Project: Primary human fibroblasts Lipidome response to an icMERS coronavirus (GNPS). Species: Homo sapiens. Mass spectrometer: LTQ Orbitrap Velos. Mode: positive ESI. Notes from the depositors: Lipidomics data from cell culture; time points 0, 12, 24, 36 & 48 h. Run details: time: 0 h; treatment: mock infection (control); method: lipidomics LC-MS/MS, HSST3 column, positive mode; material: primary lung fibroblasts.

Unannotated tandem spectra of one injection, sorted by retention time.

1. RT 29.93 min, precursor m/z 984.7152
213.134 11
225.160 7
309.254 100
310.198 6
335.338 8
353.371 7
441.452 5
903.547 4
920.728 8
935.612 22

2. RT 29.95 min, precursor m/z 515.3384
347.140 4
385.190 4
403.202 18
441.254 32
459.264 100
497.319 4

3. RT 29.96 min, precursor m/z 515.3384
441.260 22
459.299 100
497.339 11
498.317 2

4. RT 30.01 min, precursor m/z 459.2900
109.101 2
123.117 2
149.059 2
346.163 6
347.143 9
402.226 35
403.231 100
441.255 7

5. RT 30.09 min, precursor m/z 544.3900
383.421 15
457.370 53
485.394 15
486.442 14
487.419 15
488.400 18
508.618 13
509.414 21
526.270 100
527.316 47

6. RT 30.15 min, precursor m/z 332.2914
191.211 9
220.151 6
248.233 11
272.199 6
287.278 6
289.242 5
290.297 26
297.170 21
314.292 80
315.230 100

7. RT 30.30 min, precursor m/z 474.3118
325.345 29
362.331 6
417.287 8
418.305 100
419.148 3
455.463 3
456.522 13
457.375 97
458.324 3

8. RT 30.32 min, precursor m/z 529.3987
441.369 10
453.326 14
455.332 14
469.454 24
471.302 20
473.422 36
493.432 20
511.377 100
512.211 31
520.660 9

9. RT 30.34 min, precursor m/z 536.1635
149.044 55
167.055 14
221.084 11
223.063 10
281.050 69
299.061 100
341.017 10
344.975 20
359.027 15
415.035 49

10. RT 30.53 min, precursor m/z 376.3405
157.107 5
250.204 5
313.243 5
316.230 9
331.293 5
341.115 24
348.383 6
358.300 64
359.276 100
359.889 7

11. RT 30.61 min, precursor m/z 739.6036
399.395 13
455.267 16
641.688 20
665.685 20
679.489 13
681.736 13
703.622 100
707.572 11
721.625 60
722.584 20

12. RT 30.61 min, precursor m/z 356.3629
97.101 4
100.075 18
282.314 11
285.008 6
286.009 12
295.298 85
296.329 10
310.310 8
310.345 13
338.340 100

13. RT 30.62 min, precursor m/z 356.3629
268.195 2
295.347 34
296.273 4
309.327 3
310.331 13
311.221 3
338.378 100
339.266 15

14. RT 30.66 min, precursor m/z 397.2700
109.106 32
193.176 30
323.202 56
341.255 42
354.398 59
355.370 34
360.442 32
368.389 38
378.397 61
379.305 100

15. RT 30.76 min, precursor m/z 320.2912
123.104 13
151.139 17
175.135 10
208.040 12
250.281 17
260.155 19
285.227 15
301.310 30
302.283 100
303.184 65

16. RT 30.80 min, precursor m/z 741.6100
643.686 29
681.577 67
682.548 28
683.602 25
703.631 23
705.620 21
706.691 100
723.551 77
724.592 26
741.619 71

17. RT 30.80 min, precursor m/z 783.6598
106.874 3
146.981 19
184.073 100
185.077 8
207.996 3
227.200 3
578.520 9
599.501 2
600.502 17
724.495 4

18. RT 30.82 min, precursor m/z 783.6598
184.083 16
499.194 15
599.275 12
600.592 15
723.684 35
724.619 100
725.525 21
747.584 14
765.615 45
774.796 13

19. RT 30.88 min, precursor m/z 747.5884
406.359 19
407.359 100
408.359 18
463.397 17
481.413 35
629.714 12
729.699 11

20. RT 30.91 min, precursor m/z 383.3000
95.085 1
166.959 1
255.081 1
258.810 1
304.862 1
322.231 1
323.226 1
354.372 12
355.375 13
383.302 100

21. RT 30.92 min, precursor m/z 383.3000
211.264 3
323.323 13
324.272 5
354.409 100
355.373 78
365.314 19

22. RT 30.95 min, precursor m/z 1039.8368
213.149 9
227.163 23
309.278 33
310.281 20
323.225 100
341.235 72
395.103 8
397.262 28
681.531 84
682.396 22

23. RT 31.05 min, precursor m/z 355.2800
113.007 16
130.997 42
233.195 14
243.137 100
267.107 7
295.132 11
296.334 9
299.191 41
336.416 8
337.320 30

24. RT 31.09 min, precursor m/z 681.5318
323.229 100
324.206 4
341.177 3
379.247 4
397.234 49
398.126 2
415.290 4
651.684 3
663.520 12
664.558 2

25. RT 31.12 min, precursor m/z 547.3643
104.107 74
109.101 94
121.101 51
123.117 81
133.085 80
137.132 59
221.151 69
233.150 100
487.407 61
488.280 82

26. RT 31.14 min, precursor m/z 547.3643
397.344 8
473.386 9
487.451 27
488.429 10
489.396 19
511.512 15
515.481 27
528.704 32
529.492 100
530.477 52

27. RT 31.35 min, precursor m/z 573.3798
271.342 12
513.500 15
514.547 17
515.459 30
517.476 12
529.440 14
537.400 16
554.507 31
555.478 100
556.439 30

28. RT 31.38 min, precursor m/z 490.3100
377.256 3
378.225 8
433.331 20
434.308 100
435.214 2
472.463 6
473.406 34

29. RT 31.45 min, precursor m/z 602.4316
514.765 11
515.393 100
542.585 14
544.604 9
546.437 15
566.219 14
567.425 12
583.674 25
584.572 63
585.544 54

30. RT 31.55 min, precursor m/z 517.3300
227.200 10
347.140 6
348.143 21
349.145 20
403.202 9
404.206 59
405.208 100
460.268 9
461.271 34
517.337 4

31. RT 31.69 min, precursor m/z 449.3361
375.401 6
376.268 4
389.340 17
391.423 23
393.239 8
407.374 5
413.394 10
431.383 100
432.341 10
433.062 5

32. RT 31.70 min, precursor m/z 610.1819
149.044 44
221.084 52
239.094 32
281.050 30
285.009 95
299.061 45
344.975 16
355.069 100
400.983 27
418.994 17

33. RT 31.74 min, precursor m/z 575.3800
515.514 39
516.419 93
517.503 32
529.525 10
530.525 21
539.543 13
540.542 12
556.599 17
557.551 100
558.456 39

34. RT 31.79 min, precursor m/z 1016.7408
227.147 100
228.206 2
255.157 4
271.201 6
359.220 8
773.652 2
998.603 2
999.837 12

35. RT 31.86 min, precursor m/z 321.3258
95.117 8
123.046 9
137.135 8
151.194 9
177.206 8
205.217 8
208.998 8
219.279 9
265.126 10
303.305 100

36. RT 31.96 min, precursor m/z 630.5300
363.275 3
364.295 3
475.452 8
476.459 21
518.462 100
519.466 45
558.630 2
612.481 4
615.661 2

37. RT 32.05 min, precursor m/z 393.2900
113.069 30
114.093 20
149.009 61
149.971 61
151.001 46
279.126 23
280.146 65
281.139 100
335.345 58
375.340 84

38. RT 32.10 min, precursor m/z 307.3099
123.129 10
149.167 15
163.163 12
209.205 8
219.270 7
223.271 10
249.292 7
251.138 23
271.304 13
289.295 100

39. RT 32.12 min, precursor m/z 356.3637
90.082 5
227.224 4
284.319 6
295.330 22
296.319 5
311.362 15
328.378 5
338.369 100
339.315 48
340.056 5

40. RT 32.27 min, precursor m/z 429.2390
208.920 10
318.954 69
341.102 100
359.150 10
371.375 7
373.398 9
393.330 6
410.496 22
411.466 42
412.332 7

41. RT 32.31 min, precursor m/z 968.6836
227.142 100
227.880 3
271.257 3
359.250 3
487.361 4
531.420 3
594.265 11
951.717 12

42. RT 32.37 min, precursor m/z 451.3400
169.174 7
391.301 14
392.288 13
393.240 8
405.384 4
407.432 4
415.360 12
419.448 5
433.351 100
434.377 13

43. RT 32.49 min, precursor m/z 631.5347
364.379 4
365.320 4
476.441 7
477.519 17
478.429 3
503.550 4
519.468 38
520.451 100
521.433 3
614.541 6

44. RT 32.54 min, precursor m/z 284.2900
186.168 6
224.171 46
225.191 7
238.221 9
239.245 9
242.147 14
249.223 8
256.279 8
266.313 100
267.153 61

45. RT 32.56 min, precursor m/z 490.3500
151.131 3
273.085 23
329.236 9
431.502 3
434.301 8
455.295 18
471.526 3
472.510 19
473.359 100
474.204 3

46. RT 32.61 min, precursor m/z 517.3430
387.243 4
405.264 6
443.333 15
460.480 3
461.340 100
461.954 7
474.454 2
499.386 10

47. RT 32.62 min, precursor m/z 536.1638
104.107 10
149.044 57
167.055 13
221.084 10
223.063 10
281.050 67
299.061 100
344.975 22
359.027 14
415.035 46

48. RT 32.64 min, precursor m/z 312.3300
311.315 15
312.185 1
312.203 1
312.219 1
312.253 1
312.325 100
312.360 22

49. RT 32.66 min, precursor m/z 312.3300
228.208 21
240.301 15
242.298 35
252.315 16
255.220 19
256.303 30
266.331 26
276.321 26
294.229 100
295.309 25

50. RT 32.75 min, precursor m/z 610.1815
149.044 16
221.084 26
239.094 15
281.050 14
285.009 28
299.061 20
355.069 100
400.983 10
415.035 10
418.994 7

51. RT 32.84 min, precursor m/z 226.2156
86.094 24
122.160 6
136.071 6
150.123 17
166.075 46
167.134 100
168.062 6
180.113 5
208.154 27
209.158 26

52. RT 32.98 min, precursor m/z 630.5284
363.344 2
475.464 8
476.490 12
518.487 100
519.449 3
615.564 2

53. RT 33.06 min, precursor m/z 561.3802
501.434 26
502.451 19
503.539 30
505.487 8
515.544 8
525.498 12
529.556 12
542.672 19
543.561 100
544.507 21

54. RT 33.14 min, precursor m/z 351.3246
95.085 61
109.101 72
113.059 47
123.117 76
137.132 100
141.091 55
165.127 42
183.137 100
333.314 62
351.321 72

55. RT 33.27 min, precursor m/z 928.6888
227.170 100
227.799 11
271.209 5
359.363 7
911.802 7

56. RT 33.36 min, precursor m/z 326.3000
88.020 2
97.114 3
111.129 3
137.082 3
249.277 7
267.261 100
268.189 3
284.303 14
308.385 16
309.271 3

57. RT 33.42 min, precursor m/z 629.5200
364.284 4
431.375 22
461.361 5
475.442 9
476.451 7
487.430 8
517.448 100
518.446 32
543.497 19
611.577 4

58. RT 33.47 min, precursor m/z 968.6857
111.044 2
171.137 17
199.169 3
227.200 100
255.231 3
283.262 18

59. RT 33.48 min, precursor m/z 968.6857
227.188 100
255.293 6
283.255 31
359.391 3
843.782 3
933.777 2
951.529 21

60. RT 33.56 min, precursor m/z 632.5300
365.316 3
476.570 5
477.460 13
478.545 8
518.438 7
519.479 56
520.454 100
521.323 3
614.451 4
615.464 3

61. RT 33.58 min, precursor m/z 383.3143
95.084 23
97.070 24
109.097 15
111.110 14
123.083 16
249.271 20
267.279 100
323.362 14
355.411 13
365.395 47

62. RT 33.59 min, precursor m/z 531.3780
109.101 5
227.082 7
269.093 5
321.124 7
363.137 11
377.186 100
419.196 79
433.249 65
475.258 40
489.313 7

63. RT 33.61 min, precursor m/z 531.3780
419.317 8
433.414 2
471.439 4
475.305 100
476.229 3
489.404 6
499.476 3
513.457 20
514.362 6

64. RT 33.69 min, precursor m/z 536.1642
149.044 55
167.055 14
221.084 12
223.063 11
281.050 71
299.061 100
341.016 10
344.975 22
359.027 15
415.035 49

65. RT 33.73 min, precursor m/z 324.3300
198.144 4
212.108 7
226.185 8
240.276 9
254.298 8
268.323 7
282.280 15
289.322 52
306.336 9
307.326 100

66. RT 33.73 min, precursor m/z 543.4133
123.116 37
124.120 20
281.129 19
284.267 7
340.319 24
341.323 65
342.326 68
343.329 44
431.233 69
487.296 100

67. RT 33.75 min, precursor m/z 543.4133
340.395 18
341.307 49
342.314 46
343.350 18
431.413 11
483.266 14
487.299 100
500.465 9
525.462 44
526.338 21

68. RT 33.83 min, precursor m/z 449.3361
123.063 5
375.250 5
389.366 22
391.436 8
403.475 6
405.498 3
413.404 8
417.508 5
431.437 100
432.420 6

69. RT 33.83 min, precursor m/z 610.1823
149.044 16
221.084 26
239.094 14
281.050 13
285.009 25
299.061 22
355.069 100
400.984 12
415.035 10
418.994 7

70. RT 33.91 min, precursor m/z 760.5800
184.062 100
281.065 14
282.095 10
431.191 8
503.237 9
504.308 8
505.175 15
575.643 9
742.613 12
743.749 17

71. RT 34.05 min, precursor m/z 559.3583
447.341 13
471.373 9
499.519 18
501.440 23
503.283 100
523.468 12
527.423 11
540.542 11
541.540 86
542.456 40

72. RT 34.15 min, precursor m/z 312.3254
214.209 9
223.207 10
225.260 13
252.249 12
253.088 17
254.292 12
257.132 11
276.208 36
294.332 100
295.288 32

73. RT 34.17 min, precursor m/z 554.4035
297.324 10
453.432 75
466.466 11
494.390 11
496.417 22
518.538 16
519.502 48
535.617 26
536.516 77
537.412 100

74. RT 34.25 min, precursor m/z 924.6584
111.044 3
171.138 14
227.200 100
283.262 15

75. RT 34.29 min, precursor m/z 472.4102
248.162 21
346.230 20
387.244 9
412.442 14
417.224 30
436.368 15
437.416 14
454.383 68
455.323 100
463.529 12

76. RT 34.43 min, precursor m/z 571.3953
371.428 13
511.451 18
513.338 24
515.509 19
535.441 17
552.599 27
553.469 100
554.390 63
562.850 30
563.576 20

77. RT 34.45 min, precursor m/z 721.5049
184.162 26
571.573 60
606.675 51
623.672 21
661.523 37
663.474 50
689.670 26
703.027 47
703.729 100
704.801 31

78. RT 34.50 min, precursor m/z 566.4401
311.336 14
369.399 51
479.379 11
506.468 20
511.439 16
530.527 18
531.543 25
534.523 15
548.491 99
549.474 100

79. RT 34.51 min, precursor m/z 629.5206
363.273 2
431.336 20
461.333 3
475.398 8
487.398 3
517.396 37
543.460 8
557.476 1
614.498 2
629.520 100

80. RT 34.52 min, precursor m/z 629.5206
364.335 4
431.413 22
461.406 5
475.482 6
487.458 8
517.443 100
518.175 5
543.519 16

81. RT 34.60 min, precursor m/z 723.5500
599.665 4
625.575 5
629.570 100
663.512 3
688.656 2
691.548 12
692.559 6
705.548 8
706.566 13

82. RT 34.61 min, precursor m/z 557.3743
239.082 3
295.145 20
389.186 10
445.249 100
501.311 91
557.374 25

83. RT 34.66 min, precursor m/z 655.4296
382.293 15
524.634 16
525.373 20
543.431 33
595.447 33
597.486 54
599.294 100
636.872 31
637.576 61
638.483 61

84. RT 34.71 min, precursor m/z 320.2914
123.106 12
149.185 11
151.084 12
215.126 11
218.073 11
260.163 17
262.219 11
285.078 14
302.073 100
303.174 61

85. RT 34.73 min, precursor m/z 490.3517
151.167 8
329.170 14
402.256 3
430.306 6
431.412 5
434.266 3
444.456 3
454.655 4
455.336 27
473.369 100

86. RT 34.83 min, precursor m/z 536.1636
149.045 53
167.055 14
221.084 12
223.063 11
281.050 67
299.061 100
341.017 9
344.976 22
359.028 16
415.035 49

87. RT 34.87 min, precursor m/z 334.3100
97.060 18
99.072 19
111.110 13
113.045 14
115.118 11
208.205 11
292.344 20
299.308 13
316.325 100
317.201 60

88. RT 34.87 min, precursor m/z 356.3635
100.075 6
267.999 11
282.315 9
284.330 100
285.009 26
286.009 71
300.325 10
310.347 6
326.340 15
338.342 73

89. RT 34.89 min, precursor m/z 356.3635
267.012 14
268.013 29
269.076 15
295.300 12
296.314 19
300.362 31
310.328 9
328.408 14
338.367 100
339.329 35

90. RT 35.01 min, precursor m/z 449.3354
123.138 7
165.165 5
389.372 11
391.443 5
393.355 5
403.408 5
417.489 4
431.448 100
432.495 15
433.273 4

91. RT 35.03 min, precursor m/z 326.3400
256.324 37
266.269 9
267.304 14
270.237 15
280.275 14
284.280 100
290.341 10
298.280 25
308.306 83
309.336 39

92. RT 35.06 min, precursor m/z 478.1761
151.199 8
300.372 11
371.154 38
391.225 8
418.437 10
420.496 8
442.495 8
459.496 84
460.461 100
461.373 67

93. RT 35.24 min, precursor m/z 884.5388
133.085 3
171.137 89
184.072 7
199.169 6
227.200 100
228.205 2
255.231 7
283.262 89
797.500 6

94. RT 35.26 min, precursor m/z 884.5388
227.173 50
283.254 100
327.361 5
783.702 7
797.649 21
810.741 8
825.675 7
826.586 5
866.781 18
867.762 24

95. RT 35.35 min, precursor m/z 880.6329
111.044 3
171.138 16
227.200 100
283.262 16

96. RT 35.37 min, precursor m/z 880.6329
227.151 100
228.037 2
255.262 3
283.222 25
793.580 4
862.714 3
863.617 13

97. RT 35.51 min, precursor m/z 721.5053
147.116 5
160.043 5
174.058 5
184.073 100
185.077 8
213.148 12
309.127 8
309.278 21
310.282 11
369.351 18

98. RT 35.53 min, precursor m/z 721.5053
184.192 33
309.151 48
353.140 100
528.533 26
606.733 26
640.709 20
661.657 25
663.738 16
703.752 64
704.658 21

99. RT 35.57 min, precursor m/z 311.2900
189.149 11
198.199 9
199.168 10
205.203 11
237.188 12
251.315 9
253.149 15
255.226 10
275.212 40
293.297 100

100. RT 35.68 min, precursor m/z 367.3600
109.105 6
111.059 8
125.036 6
137.134 11
149.134 8
191.202 7
309.302 7
311.267 11
331.362 27
349.358 100
